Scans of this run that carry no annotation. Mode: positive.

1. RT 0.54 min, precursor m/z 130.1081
m/z 130.1100 intensity 100; m/z 78.9985 intensity 4; m/z 116.9320 intensity 4; m/z 113.0807 intensity 4; m/z 85.0520 intensity 3

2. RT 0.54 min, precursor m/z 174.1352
m/z 130.1075 intensity 100; m/z 85.0486 intensity 24; m/z 164.0553 intensity 19; m/z 168.0198 intensity 18; m/z 110.0744 intensity 18; m/z 158.0380 intensity 17;
m/z 85.0873 intensity 15; m/z 151.0285 intensity 14; m/z 128.0705 intensity 12; m/z 129.1035 intensity 12

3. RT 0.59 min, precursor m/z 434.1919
m/z 434.1935 intensity 100; m/z 169.0986 intensity 10; m/z 416.1707 intensity 9; m/z 432.2032 intensity 8; m/z 167.9411 intensity 7; m/z 305.1518 intensity 7;
m/z 227.1888 intensity 6; m/z 154.1535 intensity 6; m/z 321.0148 intensity 6; m/z 259.0976 intensity 6

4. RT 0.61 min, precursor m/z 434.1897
m/z 434.1884 intensity 100; m/z 348.6655 intensity 12; m/z 212.1035 intensity 9; m/z 398.1814 intensity 9; m/z 392.1850 intensity 8; m/z 167.1848 intensity 8;
m/z 169.1026 intensity 8; m/z 159.0647 intensity 7; m/z 418.0551 intensity 7; m/z 212.0692 intensity 6

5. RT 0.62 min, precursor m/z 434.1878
m/z 434.1867 intensity 100; m/z 201.0708 intensity 26; m/z 171.0932 intensity 12; m/z 416.1867 intensity 11; m/z 202.0732 intensity 11; m/z 291.1827 intensity 9;
m/z 186.1206 intensity 9; m/z 127.0873 intensity 8; m/z 169.0975 intensity 8; m/z 323.1565 intensity 8

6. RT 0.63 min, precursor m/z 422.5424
m/z 131.0025 intensity 100; m/z 379.0186 intensity 83; m/z 321.0336 intensity 74; m/z 190.1252 intensity 70; m/z 98.9750 intensity 68; m/z 217.0537 intensity 64;
m/z 149.0019 intensity 62; m/z 375.1833 intensity 60; m/z 377.9879 intensity 60; m/z 218.9988 intensity 58

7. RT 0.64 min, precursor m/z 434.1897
m/z 434.1912 intensity 100; m/z 169.1011 intensity 7; m/z 416.1850 intensity 7; m/z 392.1794 intensity 6; m/z 432.1866 intensity 6; m/z 375.1732 intensity 6;
m/z 203.1020 intensity 5; m/z 218.0908 intensity 5; m/z 193.0493 intensity 5; m/z 304.1128 intensity 5

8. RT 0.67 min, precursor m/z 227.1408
m/z 227.1395 intensity 100; m/z 121.0842 intensity 19; m/z 111.0432 intensity 15; m/z 225.0609 intensity 13; m/z 209.1339 intensity 12; m/z 181.1019 intensity 12;
m/z 98.0572 intensity 11; m/z 209.0846 intensity 11; m/z 117.9800 intensity 11; m/z 196.0251 intensity 11

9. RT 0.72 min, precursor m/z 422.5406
m/z 377.0208 intensity 100; m/z 149.0097 intensity 87; m/z 166.0859 intensity 73; m/z 280.9985 intensity 66; m/z 318.9997 intensity 66; m/z 260.0993 intensity 60;
m/z 386.0154 intensity 58; m/z 385.4373 intensity 56; m/z 355.1531 intensity 55; m/z 225.0779 intensity 52

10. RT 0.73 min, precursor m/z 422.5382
m/z 149.0115 intensity 100; m/z 131.0031 intensity 80; m/z 85.0259 intensity 65; m/z 199.0380 intensity 65; m/z 340.1272 intensity 63; m/z 367.0338 intensity 63;
m/z 377.0144 intensity 59; m/z 319.0702 intensity 57; m/z 274.9355 intensity 56; m/z 218.8489 intensity 54

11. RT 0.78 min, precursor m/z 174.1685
m/z 156.1382 intensity 100; m/z 174.1695 intensity 67; m/z 86.0958 intensity 44; m/z 87.1006 intensity 31; m/z 157.1394 intensity 14; m/z 103.1290 intensity 10;
m/z 100.0783 intensity 9; m/z 128.9499 intensity 8; m/z 132.0005 intensity 8; m/z 130.1121 intensity 8

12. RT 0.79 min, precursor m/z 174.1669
m/z 86.0962 intensity 100; m/z 156.1397 intensity 79; m/z 174.1661 intensity 76; m/z 157.1442 intensity 17; m/z 100.0730 intensity 13; m/z 130.1058 intensity 13;
m/z 103.1215 intensity 7; m/z 166.0872 intensity 7; m/z 129.9924 intensity 7; m/z 116.0674 intensity 7

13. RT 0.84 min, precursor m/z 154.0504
m/z 154.0515 intensity 100; m/z 137.0556 intensity 9; m/z 135.9452 intensity 8; m/z 136.0396 intensity 7; m/z 140.9898 intensity 7; m/z 140.0343 intensity 5

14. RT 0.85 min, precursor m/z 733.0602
m/z 622.0240 intensity 100; m/z 377.0156 intensity 55; m/z 643.9985 intensity 29; m/z 380.4613 intensity 21; m/z 422.5001 intensity 16; m/z 540.0112 intensity 16;
m/z 521.4673 intensity 15; m/z 639.0275 intensity 15; m/z 657.6361 intensity 15; m/z 450.5483 intensity 14

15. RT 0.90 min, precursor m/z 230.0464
m/z 185.0965 intensity 100; m/z 230.0491 intensity 76; m/z 190.9751 intensity 39; m/z 142.9797 intensity 38; m/z 222.0297 intensity 35; m/z 170.0239 intensity 34;
m/z 116.9680 intensity 33; m/z 156.1076 intensity 33; m/z 186.0764 intensity 33; m/z 164.9799 intensity 30

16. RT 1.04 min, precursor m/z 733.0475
m/z 622.0285 intensity 100; m/z 377.0313 intensity 59; m/z 520.0057 intensity 37; m/z 539.9988 intensity 37; m/z 131.0003 intensity 35; m/z 419.9299 intensity 28;
m/z 602.0238 intensity 26; m/z 623.0299 intensity 25; m/z 644.0004 intensity 23; m/z 332.0296 intensity 21

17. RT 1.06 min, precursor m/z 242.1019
m/z 242.1000 intensity 100; m/z 138.0582 intensity 12; m/z 223.0034 intensity 10; m/z 167.0325 intensity 10; m/z 219.9958 intensity 9; m/z 223.0638 intensity 8;
m/z 205.0404 intensity 7; m/z 196.0996 intensity 7; m/z 195.0991 intensity 6; m/z 198.1239 intensity 6

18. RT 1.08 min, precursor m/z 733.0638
m/z 622.0265 intensity 100; m/z 644.0092 intensity 71; m/z 377.0043 intensity 36; m/z 131.0028 intensity 21; m/z 149.0130 intensity 20; m/z 415.9784 intensity 19;
m/z 382.8161 intensity 17; m/z 653.1059 intensity 16; m/z 602.0215 intensity 15; m/z 388.0196 intensity 14

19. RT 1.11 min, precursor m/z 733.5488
m/z 622.0297 intensity 100; m/z 644.0109 intensity 82; m/z 377.0232 intensity 55; m/z 130.9964 intensity 47; m/z 149.0104 intensity 31; m/z 477.9856 intensity 23;
m/z 623.0535 intensity 22; m/z 542.0020 intensity 21; m/z 502.5859 intensity 18; m/z 601.9982 intensity 18

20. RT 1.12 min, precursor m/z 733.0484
m/z 622.0311 intensity 100; m/z 644.0107 intensity 42; m/z 377.0165 intensity 32; m/z 131.0051 intensity 26; m/z 423.0359 intensity 23; m/z 233.1668 intensity 19;
m/z 473.9170 intensity 19; m/z 149.0189 intensity 18; m/z 562.0072 intensity 18; m/z 621.9323 intensity 18

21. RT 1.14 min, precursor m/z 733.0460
m/z 622.0257 intensity 100; m/z 602.0231 intensity 59; m/z 644.0076 intensity 53; m/z 623.0140 intensity 36; m/z 297.9983 intensity 29; m/z 377.0151 intensity 25;
m/z 386.0377 intensity 23; m/z 274.9375 intensity 21; m/z 366.1059 intensity 19; m/z 376.7299 intensity 19

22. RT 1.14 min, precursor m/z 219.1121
m/z 217.1032 intensity 100; m/z 202.1158 intensity 52; m/z 98.0249 intensity 48; m/z 184.0973 intensity 34; m/z 167.0496 intensity 33; m/z 200.0956 intensity 32;
m/z 131.0686 intensity 28; m/z 152.9123 intensity 27; m/z 160.9988 intensity 27; m/z 98.0949 intensity 26

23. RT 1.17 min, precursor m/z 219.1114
m/z 217.1042 intensity 100; m/z 219.1152 intensity 60; m/z 152.0204 intensity 32; m/z 130.0487 intensity 27; m/z 145.0611 intensity 24; m/z 81.0686 intensity 23;
m/z 196.0694 intensity 21; m/z 86.0938 intensity 19; m/z 145.0464 intensity 19; m/z 164.0731 intensity 19

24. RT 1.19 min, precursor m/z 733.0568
m/z 622.0232 intensity 100; m/z 644.0089 intensity 54; m/z 602.0244 intensity 39; m/z 377.0151 intensity 27; m/z 167.0260 intensity 26; m/z 131.0023 intensity 24;
m/z 415.9747 intensity 22; m/z 623.0255 intensity 22; m/z 643.9515 intensity 18; m/z 215.9237 intensity 16

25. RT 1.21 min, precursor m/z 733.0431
m/z 622.0332 intensity 100; m/z 377.0279 intensity 80; m/z 644.0084 intensity 45; m/z 641.5056 intensity 34; m/z 149.0135 intensity 32; m/z 602.0314 intensity 31;
m/z 117.0384 intensity 18; m/z 504.0935 intensity 17; m/z 245.9839 intensity 16; m/z 382.9601 intensity 16

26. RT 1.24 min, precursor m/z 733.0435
m/z 622.0296 intensity 100; m/z 377.0161 intensity 28; m/z 644.0130 intensity 22; m/z 602.0221 intensity 21; m/z 167.0257 intensity 18; m/z 623.0398 intensity 18;
m/z 131.0046 intensity 16; m/z 223.0461 intensity 12; m/z 554.6070 intensity 12; m/z 582.0253 intensity 12

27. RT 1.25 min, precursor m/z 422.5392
m/z 149.0123 intensity 100; m/z 131.0009 intensity 93; m/z 342.2177 intensity 75; m/z 376.4657 intensity 60; m/z 274.9487 intensity 54; m/z 169.0162 intensity 52;
m/z 355.1930 intensity 51; m/z 393.9706 intensity 51; m/z 397.0145 intensity 51; m/z 233.0431 intensity 46

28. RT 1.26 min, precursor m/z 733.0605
m/z 622.0336 intensity 100; m/z 377.0175 intensity 64; m/z 131.0027 intensity 64; m/z 149.0123 intensity 40; m/z 644.0053 intensity 39; m/z 167.0226 intensity 27;
m/z 540.0071 intensity 24; m/z 562.0201 intensity 18; m/z 730.3569 intensity 17; m/z 623.0366 intensity 16

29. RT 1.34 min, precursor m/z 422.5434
m/z 149.0114 intensity 100; m/z 377.0184 intensity 70; m/z 368.1932 intensity 46; m/z 245.9401 intensity 44; m/z 167.0244 intensity 42; m/z 376.6939 intensity 39;
m/z 405.1732 intensity 35; m/z 74.9786 intensity 34; m/z 146.9991 intensity 31; m/z 389.1916 intensity 30

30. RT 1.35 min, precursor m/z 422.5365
m/z 149.0135 intensity 100; m/z 377.0227 intensity 41; m/z 131.0008 intensity 39; m/z 393.9700 intensity 38; m/z 386.0137 intensity 35; m/z 239.9465 intensity 32;
m/z 377.3441 intensity 32; m/z 376.4318 intensity 29; m/z 315.8293 intensity 26; m/z 345.0101 intensity 26

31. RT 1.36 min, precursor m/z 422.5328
m/z 149.0122 intensity 100; m/z 377.0133 intensity 83; m/z 378.0204 intensity 44; m/z 274.9324 intensity 35; m/z 309.9532 intensity 30; m/z 332.1148 intensity 29;
m/z 393.9792 intensity 28; m/z 214.1062 intensity 27; m/z 292.9562 intensity 23; m/z 193.0958 intensity 23

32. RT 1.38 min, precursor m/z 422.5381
m/z 377.0161 intensity 100; m/z 131.0026 intensity 66; m/z 397.0393 intensity 51; m/z 150.0215 intensity 44; m/z 167.0888 intensity 43; m/z 149.0198 intensity 37;
m/z 163.0357 intensity 37; m/z 321.0684 intensity 37; m/z 376.9795 intensity 37; m/z 254.9388 intensity 36

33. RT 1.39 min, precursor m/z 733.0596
m/z 377.0196 intensity 100; m/z 622.0212 intensity 97; m/z 644.0095 intensity 68; m/z 149.0141 intensity 37; m/z 167.0214 intensity 27; m/z 602.0225 intensity 25;
m/z 134.9926 intensity 21; m/z 423.0455 intensity 20; m/z 623.0289 intensity 19; m/z 540.0009 intensity 18

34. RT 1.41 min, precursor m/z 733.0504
m/z 622.0280 intensity 100; m/z 377.0204 intensity 49; m/z 149.0105 intensity 30; m/z 644.0038 intensity 28; m/z 131.0024 intensity 20; m/z 558.0203 intensity 20;
m/z 602.0195 intensity 18; m/z 623.0284 intensity 16; m/z 158.0604 intensity 15; m/z 416.9772 intensity 14

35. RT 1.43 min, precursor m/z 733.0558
m/z 644.0082 intensity 100; m/z 622.0281 intensity 82; m/z 377.0163 intensity 54; m/z 623.0291 intensity 18; m/z 585.9756 intensity 16; m/z 645.0123 intensity 15;
m/z 288.0624 intensity 14; m/z 305.7451 intensity 12; m/z 640.9997 intensity 12; m/z 348.7025 intensity 10

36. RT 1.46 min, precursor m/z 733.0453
m/z 622.0335 intensity 100; m/z 377.0134 intensity 47; m/z 644.0096 intensity 28; m/z 641.0109 intensity 25; m/z 386.0249 intensity 17; m/z 645.0103 intensity 15;
m/z 135.1437 intensity 14; m/z 621.9841 intensity 14; m/z 439.0659 intensity 12; m/z 327.0994 intensity 12

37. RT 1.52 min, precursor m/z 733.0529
m/z 622.0334 intensity 100; m/z 644.0057 intensity 48; m/z 623.0371 intensity 37; m/z 149.0103 intensity 32; m/z 397.0336 intensity 31; m/z 602.0242 intensity 28;
m/z 376.4192 intensity 18; m/z 496.8099 intensity 18; m/z 377.0203 intensity 17; m/z 611.5029 intensity 14

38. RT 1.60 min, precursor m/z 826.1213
m/z 622.0244 intensity 100; m/z 188.0703 intensity 26; m/z 623.0400 intensity 23; m/z 205.0932 intensity 21; m/z 465.5293 intensity 21; m/z 146.0589 intensity 17;
m/z 705.9869 intensity 16; m/z 620.9852 intensity 12; m/z 271.9388 intensity 11; m/z 203.0775 intensity 10

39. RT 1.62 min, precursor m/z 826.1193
m/z 622.0309 intensity 100; m/z 623.0367 intensity 30; m/z 205.0937 intensity 17; m/z 188.0681 intensity 15; m/z 763.5624 intensity 11; m/z 742.7534 intensity 8;
m/z 700.6489 intensity 8; m/z 450.9585 intensity 7; m/z 207.9882 intensity 7; m/z 540.0063 intensity 6

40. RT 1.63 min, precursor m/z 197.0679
m/z 197.0665 intensity 100; m/z 140.0460 intensity 58; m/z 112.0848 intensity 11; m/z 151.0441 intensity 9; m/z 174.9784 intensity 9; m/z 170.9375 intensity 8;
m/z 155.0284 intensity 7; m/z 169.1383 intensity 7; m/z 134.0934 intensity 6; m/z 151.0263 intensity 5

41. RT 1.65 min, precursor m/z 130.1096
m/z 130.1097 intensity 100; m/z 112.0812 intensity 8; m/z 77.0072 intensity 7; m/z 88.9533 intensity 6; m/z 98.0975 intensity 6; m/z 85.0495 intensity 6;
m/z 84.0784 intensity 5; m/z 90.9471 intensity 5; m/z 114.9723 intensity 5; m/z 106.9918 intensity 4

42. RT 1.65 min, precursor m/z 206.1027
m/z 188.0709 intensity 100; m/z 146.0616 intensity 42; m/z 189.0738 intensity 22; m/z 144.0793 intensity 15; m/z 159.0920 intensity 9; m/z 143.0753 intensity 9;
m/z 115.0548 intensity 7; m/z 147.0640 intensity 7; m/z 170.0549 intensity 7; m/z 118.0678 intensity 7

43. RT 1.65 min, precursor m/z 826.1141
m/z 622.0255 intensity 100; m/z 205.0982 intensity 40; m/z 188.0700 intensity 36; m/z 623.0306 intensity 21; m/z 529.5040 intensity 9; m/z 747.0262 intensity 9;
m/z 225.9664 intensity 8; m/z 355.1347 intensity 8; m/z 817.4662 intensity 8; m/z 351.9613 intensity 7

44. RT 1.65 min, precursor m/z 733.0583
m/z 622.0256 intensity 100; m/z 377.0196 intensity 98; m/z 644.0126 intensity 88; m/z 167.0241 intensity 58; m/z 131.0009 intensity 45; m/z 697.9993 intensity 34;
m/z 623.0297 intensity 28; m/z 398.1989 intensity 27; m/z 641.4948 intensity 26; m/z 415.9701 intensity 24

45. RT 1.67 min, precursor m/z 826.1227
m/z 622.0289 intensity 100; m/z 188.0726 intensity 45; m/z 623.0373 intensity 23; m/z 205.0974 intensity 23; m/z 540.0048 intensity 10; m/z 212.9128 intensity 8;
m/z 558.0154 intensity 8; m/z 336.8927 intensity 8; m/z 418.0176 intensity 7; m/z 440.0453 intensity 7

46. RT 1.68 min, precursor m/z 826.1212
m/z 622.0285 intensity 100; m/z 188.0743 intensity 35; m/z 623.0302 intensity 19; m/z 205.0959 intensity 17; m/z 540.0082 intensity 17; m/z 146.0621 intensity 13;
m/z 147.0610 intensity 12; m/z 182.9717 intensity 8; m/z 475.1756 intensity 8; m/z 475.9937 intensity 8

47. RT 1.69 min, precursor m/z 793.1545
m/z 172.1333 intensity 100; m/z 154.1234 intensity 14; m/z 173.1382 intensity 13; m/z 622.0358 intensity 4

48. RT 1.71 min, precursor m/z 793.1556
m/z 172.1330 intensity 100; m/z 154.1237 intensity 18; m/z 173.1361 intensity 12; m/z 137.0958 intensity 5

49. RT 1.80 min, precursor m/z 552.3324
m/z 399.2184 intensity 100; m/z 246.1001 intensity 86; m/z 381.2044 intensity 68; m/z 228.0905 intensity 51; m/z 172.1343 intensity 31; m/z 552.3306 intensity 21;
m/z 400.2188 intensity 19; m/z 264.1118 intensity 12; m/z 210.0798 intensity 11; m/z 154.1216 intensity 11

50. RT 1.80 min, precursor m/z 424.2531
m/z 172.1335 intensity 100; m/z 154.1233 intensity 29; m/z 137.0948 intensity 11; m/z 155.1060 intensity 8; m/z 377.0125 intensity 6; m/z 246.0997 intensity 6;
m/z 155.1246 intensity 5; m/z 366.9990 intensity 5; m/z 216.0947 intensity 4; m/z 382.6936 intensity 4

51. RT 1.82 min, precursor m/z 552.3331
m/z 399.2142 intensity 100; m/z 246.1028 intensity 60; m/z 381.2072 intensity 59; m/z 172.1320 intensity 50; m/z 552.3367 intensity 32; m/z 400.2093 intensity 20;
m/z 228.0875 intensity 17; m/z 382.2070 intensity 15; m/z 209.0223 intensity 11; m/z 229.0947 intensity 11

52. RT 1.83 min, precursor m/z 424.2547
m/z 172.1337 intensity 100; m/z 154.1202 intensity 13; m/z 173.1355 intensity 10; m/z 381.2031 intensity 8

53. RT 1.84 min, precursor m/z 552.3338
m/z 399.2180 intensity 100; m/z 246.1028 intensity 36; m/z 381.2103 intensity 35; m/z 172.1325 intensity 32; m/z 552.3301 intensity 29; m/z 400.2193 intensity 11;
m/z 228.0904 intensity 10; m/z 382.2080 intensity 9; m/z 173.1379 intensity 9; m/z 210.0777 intensity 9

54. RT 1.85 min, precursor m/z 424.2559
m/z 172.1331 intensity 100; m/z 154.1230 intensity 21; m/z 173.1364 intensity 13; m/z 137.0977 intensity 6

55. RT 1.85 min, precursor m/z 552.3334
m/z 399.2159 intensity 100; m/z 246.1020 intensity 43; m/z 228.0910 intensity 39; m/z 381.2090 intensity 37; m/z 400.2201 intensity 27; m/z 382.2119 intensity 24;
m/z 552.3340 intensity 21; m/z 363.1932 intensity 16; m/z 172.1360 intensity 15; m/z 264.1116 intensity 8

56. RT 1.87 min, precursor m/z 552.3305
m/z 399.2166 intensity 100; m/z 381.2063 intensity 65; m/z 246.1017 intensity 56; m/z 552.3301 intensity 40; m/z 228.0919 intensity 37; m/z 400.2201 intensity 34;
m/z 382.2066 intensity 30; m/z 172.1336 intensity 21; m/z 363.1985 intensity 20; m/z 382.1566 intensity 11

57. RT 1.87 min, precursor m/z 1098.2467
m/z 365.2422 intensity 100; m/z 194.1165 intensity 92; m/z 366.2393 intensity 32; m/z 216.0970 intensity 26; m/z 172.1356 intensity 20; m/z 343.2602 intensity 14;
m/z 590.2859 intensity 11; m/z 707.4902 intensity 11; m/z 1049.7733 intensity 10; m/z 708.4886 intensity 8

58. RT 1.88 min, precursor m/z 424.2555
m/z 172.1336 intensity 100; m/z 154.1240 intensity 20; m/z 173.1345 intensity 15

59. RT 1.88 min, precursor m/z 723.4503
m/z 552.3323 intensity 100; m/z 399.2157 intensity 68; m/z 381.2055 intensity 61; m/z 553.3362 intensity 26; m/z 400.2188 intensity 22; m/z 246.0999 intensity 21;
m/z 382.1977 intensity 20; m/z 228.0922 intensity 12; m/z 210.0837 intensity 12; m/z 172.1332 intensity 7

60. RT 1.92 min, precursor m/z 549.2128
m/z 297.0919 intensity 100; m/z 381.2079 intensity 70; m/z 172.1340 intensity 45; m/z 399.2159 intensity 34; m/z 246.1001 intensity 31; m/z 298.0961 intensity 19;
m/z 228.0909 intensity 11; m/z 363.1862 intensity 10; m/z 275.1105 intensity 8; m/z 188.0934 intensity 7

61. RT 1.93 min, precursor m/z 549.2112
m/z 297.0919 intensity 100; m/z 399.2195 intensity 35; m/z 172.1343 intensity 17; m/z 381.2088 intensity 13; m/z 228.0912 intensity 11; m/z 298.0971 intensity 11;
m/z 246.1055 intensity 9; m/z 264.1071 intensity 6; m/z 210.0820 intensity 5; m/z 275.1160 intensity 5

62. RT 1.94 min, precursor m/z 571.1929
m/z 297.0933 intensity 100; m/z 571.1925 intensity 34; m/z 397.1783 intensity 18; m/z 298.0949 intensity 17; m/z 399.1288 intensity 12; m/z 399.1925 intensity 10;
m/z 154.1184 intensity 10; m/z 398.1790 intensity 9; m/z 169.1186 intensity 9; m/z 379.1581 intensity 9

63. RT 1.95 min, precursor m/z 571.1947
m/z 297.0928 intensity 100; m/z 571.1978 intensity 40; m/z 397.1792 intensity 22; m/z 172.1345 intensity 17; m/z 399.1374 intensity 16; m/z 379.1685 intensity 9;
m/z 298.1022 intensity 9; m/z 316.1920 intensity 8; m/z 154.1241 intensity 8; m/z 403.1941 intensity 8

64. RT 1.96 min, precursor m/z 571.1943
m/z 297.0921 intensity 100; m/z 571.1924 intensity 48; m/z 172.1331 intensity 31; m/z 399.1307 intensity 24; m/z 298.0994 intensity 23; m/z 397.1802 intensity 12;
m/z 379.1708 intensity 8; m/z 400.1252 intensity 7; m/z 403.1671 intensity 6; m/z 305.1611 intensity 6

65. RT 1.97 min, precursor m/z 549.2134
m/z 297.0923 intensity 100; m/z 172.1326 intensity 26; m/z 298.0972 intensity 13; m/z 399.2232 intensity 9; m/z 381.2093 intensity 9; m/z 173.1360 intensity 7;
m/z 378.1704 intensity 6; m/z 359.0237 intensity 5; m/z 199.0674 intensity 4; m/z 154.1247 intensity 4

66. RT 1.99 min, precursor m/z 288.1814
m/z 270.1689 intensity 100; m/z 118.0872 intensity 42; m/z 166.1242 intensity 26; m/z 231.0828 intensity 23; m/z 207.0639 intensity 22; m/z 271.1053 intensity 20;
m/z 208.1310 intensity 19; m/z 245.1727 intensity 19; m/z 259.0064 intensity 19; m/z 118.0378 intensity 18

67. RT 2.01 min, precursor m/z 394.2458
m/z 172.1332 intensity 100; m/z 154.1230 intensity 18; m/z 173.1382 intensity 18; m/z 137.0968 intensity 8; m/z 392.1898 intensity 8; m/z 128.9743 intensity 6;
m/z 155.1056 intensity 6; m/z 211.0630 intensity 6; m/z 369.9908 intensity 6; m/z 377.1544 intensity 5

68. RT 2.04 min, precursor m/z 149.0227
m/z 149.0234 intensity 100; m/z 121.0307 intensity 27; m/z 93.0713 intensity 11; m/z 120.0837 intensity 6

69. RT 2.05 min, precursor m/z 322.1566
m/z 303.1418 intensity 100; m/z 322.1547 intensity 35; m/z 304.1476 intensity 9; m/z 304.1791 intensity 7; m/z 250.1396 intensity 6; m/z 286.1705 intensity 5;
m/z 103.0466 intensity 5; m/z 266.1932 intensity 5; m/z 305.1476 intensity 5; m/z 89.0606 intensity 4

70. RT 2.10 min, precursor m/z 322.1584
m/z 303.1415 intensity 100; m/z 322.1578 intensity 23; m/z 304.1425 intensity 13; m/z 286.1599 intensity 7

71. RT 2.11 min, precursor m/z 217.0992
m/z 144.0789 intensity 100; m/z 217.0969 intensity 80; m/z 143.0746 intensity 14; m/z 150.1102 intensity 12; m/z 130.0689 intensity 11; m/z 117.0551 intensity 10;
m/z 149.0115 intensity 9; m/z 167.0227 intensity 9; m/z 215.0965 intensity 9; m/z 179.0366 intensity 8

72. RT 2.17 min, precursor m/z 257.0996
m/z 257.1008 intensity 100; m/z 147.0819 intensity 8; m/z 135.0845 intensity 6; m/z 211.1059 intensity 5; m/z 175.9420 intensity 5; m/z 239.1254 intensity 5;
m/z 222.1443 intensity 5; m/z 146.0589 intensity 5; m/z 184.9900 intensity 5; m/z 159.0112 intensity 4

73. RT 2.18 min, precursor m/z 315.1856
m/z 103.0385 intensity 100; m/z 297.1577 intensity 46; m/z 279.1457 intensity 44; m/z 191.0880 intensity 37; m/z 147.0655 intensity 30; m/z 175.0956 intensity 27;
m/z 133.0836 intensity 18; m/z 216.1236 intensity 14; m/z 220.1317 intensity 12; m/z 239.1016 intensity 12

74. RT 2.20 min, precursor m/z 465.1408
m/z 465.1372 intensity 100; m/z 84.0785 intensity 17; m/z 462.2314 intensity 11; m/z 353.1598 intensity 10; m/z 360.1945 intensity 9; m/z 447.1979 intensity 9;
m/z 250.1437 intensity 9; m/z 322.0867 intensity 8; m/z 175.0721 intensity 8; m/z 286.1056 intensity 8

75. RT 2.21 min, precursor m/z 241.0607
m/z 241.0620 intensity 100; m/z 195.0533 intensity 48; m/z 140.0509 intensity 28; m/z 197.0718 intensity 21; m/z 180.0948 intensity 16; m/z 196.0553 intensity 15;
m/z 189.0243 intensity 10; m/z 214.0861 intensity 10; m/z 173.1378 intensity 9; m/z 235.9235 intensity 9

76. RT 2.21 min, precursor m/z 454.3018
m/z 172.1335 intensity 100; m/z 154.1239 intensity 33; m/z 452.1202 intensity 10; m/z 362.6618 intensity 9; m/z 158.0591 intensity 7; m/z 283.1780 intensity 7;
m/z 277.7363 intensity 7; m/z 451.1254 intensity 7; m/z 149.1255 intensity 7; m/z 377.0172 intensity 6

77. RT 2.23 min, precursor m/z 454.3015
m/z 172.1340 intensity 100; m/z 154.1238 intensity 21; m/z 173.1394 intensity 8; m/z 452.1320 intensity 7; m/z 172.0874 intensity 6; m/z 182.0378 intensity 6;
m/z 240.1337 intensity 6; m/z 438.1297 intensity 5; m/z 452.1821 intensity 5; m/z 111.0450 intensity 5

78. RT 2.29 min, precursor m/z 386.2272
m/z 386.2261 intensity 100; m/z 116.0714 intensity 16; m/z 110.0698 intensity 11; m/z 225.1279 intensity 11; m/z 370.1481 intensity 9; m/z 223.1074 intensity 8;
m/z 223.8271 intensity 8; m/z 137.0605 intensity 7; m/z 252.1477 intensity 7; m/z 202.0159 intensity 7

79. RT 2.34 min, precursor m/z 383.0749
m/z 383.0730 intensity 100; m/z 381.1963 intensity 21; m/z 381.1244 intensity 19; m/z 364.1483 intensity 17; m/z 292.0649 intensity 16; m/z 364.2162 intensity 15;
m/z 214.0453 intensity 14; m/z 142.1228 intensity 13; m/z 325.1160 intensity 13; m/z 322.1093 intensity 12

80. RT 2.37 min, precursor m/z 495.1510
m/z 495.1502 intensity 100; m/z 493.2369 intensity 18; m/z 375.1972 intensity 16; m/z 493.1808 intensity 16; m/z 172.1343 intensity 12; m/z 183.0733 intensity 12;
m/z 156.0732 intensity 11; m/z 476.2194 intensity 10; m/z 378.0810 intensity 10; m/z 415.1850 intensity 9

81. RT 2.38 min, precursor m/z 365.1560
m/z 363.1628 intensity 100; m/z 365.1588 intensity 67

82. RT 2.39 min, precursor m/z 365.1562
m/z 363.1624 intensity 100; m/z 365.1561 intensity 87; m/z 305.1546 intensity 6

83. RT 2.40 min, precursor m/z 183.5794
m/z 161.0645 intensity 100; m/z 163.0282 intensity 36; m/z 139.0520 intensity 34; m/z 148.0580 intensity 26; m/z 181.0359 intensity 26; m/z 126.0441 intensity 23;
m/z 145.0169 intensity 11; m/z 119.0010 intensity 9; m/z 79.0860 intensity 8; m/z 136.9548 intensity 8

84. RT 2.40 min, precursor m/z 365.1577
m/z 363.1631 intensity 100; m/z 365.1582 intensity 19; m/z 305.1570 intensity 11

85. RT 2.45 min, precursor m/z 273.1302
m/z 273.1322 intensity 100; m/z 257.0988 intensity 6; m/z 127.0234 intensity 6; m/z 183.1132 intensity 5; m/z 116.0732 intensity 5; m/z 266.1068 intensity 5;
m/z 232.1073 intensity 5; m/z 158.1012 intensity 4; m/z 194.0627 intensity 4; m/z 128.0740 intensity 4

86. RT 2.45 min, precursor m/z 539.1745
m/z 539.1745 intensity 100; m/z 537.1922 intensity 11; m/z 419.2248 intensity 10; m/z 537.2205 intensity 8; m/z 176.0668 intensity 6; m/z 339.0969 intensity 5;
m/z 437.2396 intensity 5; m/z 391.1806 intensity 4; m/z 537.2808 intensity 4; m/z 241.0499 intensity 4

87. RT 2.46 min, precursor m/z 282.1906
m/z 282.1926 intensity 100; m/z 89.0607 intensity 58; m/z 177.1092 intensity 56; m/z 133.0849 intensity 30; m/z 265.1655 intensity 17; m/z 237.0876 intensity 11;
m/z 87.0486 intensity 10; m/z 223.0923 intensity 10; m/z 96.0431 intensity 10; m/z 247.2395 intensity 9

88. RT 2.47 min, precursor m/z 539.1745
m/z 539.1754 intensity 100; m/z 419.2322 intensity 18; m/z 438.1508 intensity 5; m/z 195.0665 intensity 4; m/z 536.2204 intensity 4; m/z 523.2494 intensity 4;
m/z 197.1359 intensity 3; m/z 178.0820 intensity 3; m/z 537.1925 intensity 3; m/z 537.2578 intensity 3

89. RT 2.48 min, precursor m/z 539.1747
m/z 539.1774 intensity 100; m/z 419.2253 intensity 12; m/z 514.7161 intensity 4; m/z 331.1758 intensity 4; m/z 537.2291 intensity 4; m/z 438.2451 intensity 3;
m/z 308.1109 intensity 3; m/z 341.1737 intensity 3; m/z 420.2341 intensity 3; m/z 171.0613 intensity 3

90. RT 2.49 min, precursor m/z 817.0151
m/z 419.0030 intensity 100; m/z 421.0008 intensity 83; m/z 422.9987 intensity 23; m/z 420.0061 intensity 17; m/z 240.9838 intensity 9; m/z 422.0044 intensity 9;
m/z 238.9823 intensity 8; m/z 417.9922 intensity 6; m/z 221.0204 intensity 6; m/z 416.9962 intensity 6

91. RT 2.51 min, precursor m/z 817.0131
m/z 419.0033 intensity 100; m/z 421.0009 intensity 83; m/z 423.0008 intensity 21; m/z 238.9811 intensity 11; m/z 422.0004 intensity 11; m/z 416.9971 intensity 8;
m/z 221.0179 intensity 8; m/z 420.0030 intensity 7; m/z 417.9969 intensity 7; m/z 240.9799 intensity 6

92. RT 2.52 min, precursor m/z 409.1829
m/z 407.1885 intensity 100; m/z 409.1840 intensity 59

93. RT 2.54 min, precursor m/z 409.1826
m/z 407.1884 intensity 100; m/z 409.1839 intensity 62; m/z 349.1839 intensity 13

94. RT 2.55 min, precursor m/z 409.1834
m/z 407.1889 intensity 100; m/z 409.1861 intensity 14; m/z 349.1838 intensity 13

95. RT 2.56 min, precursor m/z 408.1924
m/z 408.1924 intensity 100; m/z 349.1838 intensity 62; m/z 350.1868 intensity 8

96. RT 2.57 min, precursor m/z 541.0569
m/z 271.0318 intensity 100; m/z 156.0122 intensity 46; m/z 272.0320 intensity 15; m/z 273.0255 intensity 11; m/z 157.0132 intensity 5

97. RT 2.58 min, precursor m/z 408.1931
m/z 408.1931 intensity 100; m/z 349.1840 intensity 70; m/z 350.1870 intensity 8; m/z 406.2170 intensity 4

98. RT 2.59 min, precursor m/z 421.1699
m/z 421.1694 intensity 100; m/z 363.1619 intensity 11; m/z 419.2288 intensity 5; m/z 419.1912 intensity 4; m/z 167.0252 intensity 3; m/z 373.9932 intensity 3;
m/z 293.1984 intensity 3; m/z 140.0787 intensity 2; m/z 171.1095 intensity 2; m/z 258.1350 intensity 2

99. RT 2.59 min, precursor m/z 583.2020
m/z 583.1992 intensity 100; m/z 463.2527 intensity 17; m/z 568.2879 intensity 16; m/z 581.2129 intensity 8; m/z 417.1727 intensity 7; m/z 255.0699 intensity 6;
m/z 580.2807 intensity 6; m/z 460.0556 intensity 6; m/z 464.2589 intensity 6; m/z 553.8267 intensity 6

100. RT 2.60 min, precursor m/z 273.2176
m/z 273.2176 intensity 100; m/z 86.0960 intensity 19; m/z 237.1976 intensity 17; m/z 157.0107 intensity 16; m/z 156.0097 intensity 10; m/z 158.0053 intensity 9;
m/z 239.1561 intensity 7; m/z 211.1931 intensity 6; m/z 221.0530 intensity 6; m/z 119.0746 intensity 5

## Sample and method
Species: Homo sapiens
Mass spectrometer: maXis impact HD
Method: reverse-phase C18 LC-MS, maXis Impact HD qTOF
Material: stool (fecal swab)
Extract: 90% ethanol-water
Project: American Gut Phase 1 - Metabolomics
Tags: human, stool, fecal, metabolome
